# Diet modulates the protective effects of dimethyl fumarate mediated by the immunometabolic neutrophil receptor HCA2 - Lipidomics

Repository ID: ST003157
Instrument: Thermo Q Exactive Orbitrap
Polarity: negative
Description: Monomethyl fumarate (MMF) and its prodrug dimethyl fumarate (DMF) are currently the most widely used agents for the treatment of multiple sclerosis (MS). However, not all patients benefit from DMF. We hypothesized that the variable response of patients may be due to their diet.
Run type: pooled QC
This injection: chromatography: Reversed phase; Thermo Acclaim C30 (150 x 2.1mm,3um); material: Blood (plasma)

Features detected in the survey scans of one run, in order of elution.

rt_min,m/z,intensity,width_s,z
21.76,918.809,1.0e5,12,-
21.76,784.831,8.2e4,12,-
21.76,741.865,7.9e4,15,-
21.76,1010.840,7.9e4,12,-
21.76,986.796,7.7e4,9,-
21.76,752.906,7.6e4,12,-
21.76,837.078,7.4e4,17,-
21.76,932.825,7.1e4,9,-
21.76,820.893,6.9e4,9,-
21.76,1064.814,6.1e4,12,-
21.76,834.851,5.5e4,9,-
21.76,772.805,5.3e4,17,-
21.76,852.817,5.3e4,12,-
21.76,638.827,5.0e4,12,-
21.76,712.891,4.7e4,12,-
21.76,920.805,4.4e4,12,-
21.76,1132.801,4.2e4,12,-
21.76,780.877,3.8e4,12,-
21.76,840.793,3.8e4,15,-
21.76,644.903,3.7e4,15,-
21.96,705.714,3.5e4,61,-
22.05,578.871,3.7e5,207,1
22.05,510.883,2.2e5,201,1
22.05,316.948,1.5e5,226,-
22.05,592.886,1.1e5,225,-
22.05,565.127,9.1e4,253,1
22.05,837.078,8.7e4,346,-
22.05,701.103,8.3e4,280,1
22.05,497.140,8.3e4,254,1
22.05,442.895,6.7e4,80,-
22.05,378.154,6.4e4,33,-
22.05,551.918,5.0e4,122,-
22.05,500.854,4.2e4,31,-
22.05,570.840,4.1e4,55,-
22.05,469.914,4.1e4,173,-
22.05,712.892,3.9e4,244,-
22.05,398.952,3.6e4,195,-
22.05,374.907,3.5e4,29,-
22.10,646.859,3.5e5,226,1
22.10,714.846,3.4e5,204,-
22.10,782.834,2.8e5,197,1
22.10,728.862,1.6e5,141,-
22.10,660.874,1.5e5,177,1
22.10,796.850,1.5e5,204,1
22.10,864.838,1.4e5,201,-
22.10,605.890,1.3e5,394,1
22.10,741.866,1.2e5,218,-
22.10,673.878,1.1e5,348,-
22.10,716.844,1.1e5,222,-
22.10,1000.813,9.7e4,210,-
22.10,766.862,8.6e4,129,-
22.10,698.875,8.5e4,128,-
22.10,633.115,8.5e4,253,1
22.10,524.899,8.3e4,117,-
22.10,834.851,7.7e4,42,1
22.10,630.888,7.4e4,166,-
22.10,704.820,7.4e4,40,-
22.10,772.807,7.3e4,40,-
22.10,769.091,7.0e4,277,1
22.10,636.831,6.9e4,36,-
22.10,905.066,6.4e4,333,-
22.10,568.842,6.2e4,34,-
22.10,988.793,5.6e4,193,-
22.10,619.906,5.5e4,172,-
22.10,687.893,5.5e4,237,-
22.10,902.840,5.5e4,40,-
22.10,731.837,5.3e4,34,-
22.10,973.054,5.2e4,242,-
22.10,663.850,5.1e4,121,-
22.10,848.867,5.0e4,49,-
22.10,311.202,4.9e4,129,-
22.10,891.859,4.9e4,28,-
22.10,976.768,4.5e4,37,-
22.10,946.841,4.4e4,159,-
22.10,595.862,4.2e4,78,-
22.10,842.793,4.1e4,39,-
22.10,824.821,4.1e4,28,-
22.10,960.800,4.1e4,28,-
22.10,916.856,4.0e4,69,-
22.10,799.825,3.8e4,73,-
22.10,919.813,3.8e4,43,-
22.10,594.884,3.5e4,204,-
22.10,851.823,3.5e4,35,-
22.10,867.812,3.4e4,27,-
22.15,816.556,6.4e4,28,1
22.15,826.586,4.0e4,28,1
22.15,806.527,3.5e4,19,-
22.29,986.796,1.4e5,242,1
22.29,1068.800,8.2e4,37,1
22.29,852.819,7.9e4,161,-
22.29,945.828,6.7e4,115,-
22.29,840.795,5.3e4,40,-
22.29,1013.817,5.1e4,148,1
22.29,866.837,5.0e4,165,-
22.29,970.828,4.8e4,37,-
22.29,774.804,4.5e4,37,-
22.29,959.848,4.5e4,32,-
22.29,706.817,4.3e4,40,-
22.29,715.848,4.2e4,144,-
22.29,922.796,3.7e4,28,-
22.32,850.822,2.2e5,224,-
22.32,918.810,1.8e5,201,-
22.32,932.826,1.3e5,217,-
22.32,537.902,1.0e5,330,-
22.32,1054.783,9.8e4,257,1
22.32,809.853,7.7e4,407,1
22.32,861.858,7.3e4,244,-
22.32,877.841,6.9e4,255,1
22.32,920.806,6.7e4,197,-
22.32,908.783,6.1e4,46,-
22.32,730.860,5.0e4,177,-
22.32,755.882,4.9e4,154,-
22.32,1190.758,4.8e4,362,-
22.32,1041.042,4.6e4,54,-
22.32,1002.814,4.5e4,34,-
22.32,934.826,4.4e4,111,-
22.32,823.870,4.3e4,243,-
22.32,935.801,3.6e4,81,-
22.32,1027.837,3.6e4,26,-
22.32,742.877,3.4e4,154,-
22.36,1136.788,5.9e4,233,-
22.36,780.879,4.7e4,100,-
22.36,844.587,4.6e4,27,1
22.36,854.617,3.9e4,39,-
22.39,459.328,6.6e4,343,1
23.03,632.926,3.4e4,223,-
23.37,666.369,6.2e4,12,1
23.45,678.396,6.5e4,12,1
23.45,760.492,6.4e4,12,-
23.45,650.365,3.9e4,9,-
23.67,794.864,4.4e4,254,-
23.72,840.874,3.5e4,228,-
23.81,1278.086,3.6e4,140,-
23.86,828.852,3.6e4,62,-
23.91,1249.050,4.4e4,178,-
23.91,1239.024,4.1e4,151,-
23.91,1108.896,3.4e4,366,-
23.98,1277.083,3.8e4,98,-
23.98,1361.177,3.4e4,175,-
24.10,731.884,4.4e4,197,-
24.17,1037.829,3.5e4,108,-
24.20,760.864,3.5e4,91,-
24.24,1065.818,4.0e4,261,-
24.24,962.835,3.6e4,58,-
24.24,1127.901,3.5e4,170,-
24.27,851.094,3.6e4,243,-
24.34,1211.997,4.1e4,114,-
24.50,908.862,3.5e4,194,-
24.55,833.865,5.6e4,17,-
24.55,935.846,3.8e4,158,-
24.57,1079.830,3.5e4,247,-
24.66,1154.930,4.5e4,149,-
24.69,1192.989,4.8e4,225,1
24.71,1136.926,4.7e4,198,1
24.74,1164.959,4.8e4,149,-
24.74,1222.022,4.1e4,151,-
24.74,1156.931,4.0e4,48,-
24.74,1126.897,4.0e4,155,-
24.74,1183.965,3.8e4,176,-
24.76,690.883,4.4e4,261,-
24.83,1210.993,4.0e4,159,-
24.94,1305.114,3.6e4,150,-
25.06,998.822,4.1e4,99,1
25.09,697.889,5.4e4,6,-
25.09,765.877,4.7e4,179,-
25.09,1204.775,4.5e4,224,-
25.09,1221.019,4.5e4,148,-
25.09,1155.933,4.5e4,103,-
25.09,1333.145,3.6e4,152,-
25.18,894.845,3.5e4,36,-
25.43,1250.054,3.9e4,218,-
25.52,1258.744,3.7e4,283,-
25.54,1122.770,5.8e4,532,-
25.76,750.463,4.4e4,24,-
25.76,1182.961,4.4e4,118,-
26.10,1149.791,3.7e4,242,1
26.47,1165.960,4.1e4,51,-
26.61,1465.972,1.9e5,5,-
26.61,1565.964,1.5e5,5,-
26.61,1665.959,1.4e5,8,-
26.61,1365.978,1.4e5,5,-
26.61,1265.984,7.7e4,5,-
26.88,867.857,3.8e4,37,-
27.02,997.831,5.0e4,297,-
27.20,1486.753,3.5e4,70,-
27.24,1472.735,3.8e4,92,-
27.49,666.369,1.1e5,103,-
27.49,1465.972,9.9e4,5,-
27.49,1565.964,9.8e4,5,-
27.49,1665.962,7.5e4,10,-
27.49,668.366,7.4e4,124,1
27.56,724.430,3.6e4,65,-
27.58,696.398,5.7e4,17,-
27.58,640.335,3.8e4,115,-
27.62,1022.799,3.4e4,83,-
28.46,1095.820,3.5e4,21,-
28.53,634.890,5.3e4,34,-
29.46,566.901,4.0e4,56,-
29.64,702.878,4.1e4,58,-
30.11,1147.815,3.6e4,35,-
